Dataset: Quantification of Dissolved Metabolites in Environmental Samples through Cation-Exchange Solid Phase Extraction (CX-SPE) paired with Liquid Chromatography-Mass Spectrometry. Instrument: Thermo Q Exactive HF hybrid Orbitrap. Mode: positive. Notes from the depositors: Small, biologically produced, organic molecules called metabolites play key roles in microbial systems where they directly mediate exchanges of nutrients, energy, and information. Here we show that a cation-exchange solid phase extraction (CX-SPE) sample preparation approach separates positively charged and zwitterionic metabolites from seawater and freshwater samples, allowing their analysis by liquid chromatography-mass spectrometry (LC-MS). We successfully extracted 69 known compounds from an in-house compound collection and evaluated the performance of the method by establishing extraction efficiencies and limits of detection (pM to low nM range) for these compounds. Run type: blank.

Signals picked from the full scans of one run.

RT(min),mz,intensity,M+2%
2.10,194.129,2.4e4,-
2.10,316.176,2.3e4,-
2.10,708.511,2.0e4,-
2.10,474.144,1.9e4,-
2.11,196.170,3.4e4,-
2.11,297.160,3.3e4,-
2.11,117.103,2.8e4,-
2.11,358.234,2.5e4,-
2.11,262.144,2.4e4,-
2.11,313.143,2.4e4,-
2.11,245.096,2.3e4,-
2.11,119.040,2.2e4,-
2.11,410.183,2.1e4,-
2.11,130.061,1.7e4,-
2.13,126.077,3.6e4,-
2.13,678.996,3.3e4,-
2.13,371.327,2.2e4,-
2.13,61.049,2.2e4,-
2.13,406.057,2.1e4,-
2.13,467.147,1.9e4,-
2.14,217.105,8.6e4,-
2.14,174.113,5.2e4,-
2.14,253.176,4.5e4,-
2.14,399.972,3.1e4,-
2.14,218.211,2.6e4,-
2.14,512.504,2.5e4,-
2.14,381.110,2.4e4,-
2.14,216.095,2.4e4,-
2.14,127.062,2.2e4,-
2.14,132.056,2.1e4,-
2.14,121.076,1.9e4,-
2.14,304.176,1.6e4,-
2.16,341.181,7.4e4,-
2.16,141.091,2.9e4,-
2.16,331.202,2.5e4,-
2.16,143.118,1.9e4,-
2.17,187.097,9.1e4,-
2.17,204.123,8.9e4,-
2.17,232.155,8.3e4,-
2.17,209.079,4.3e4,-
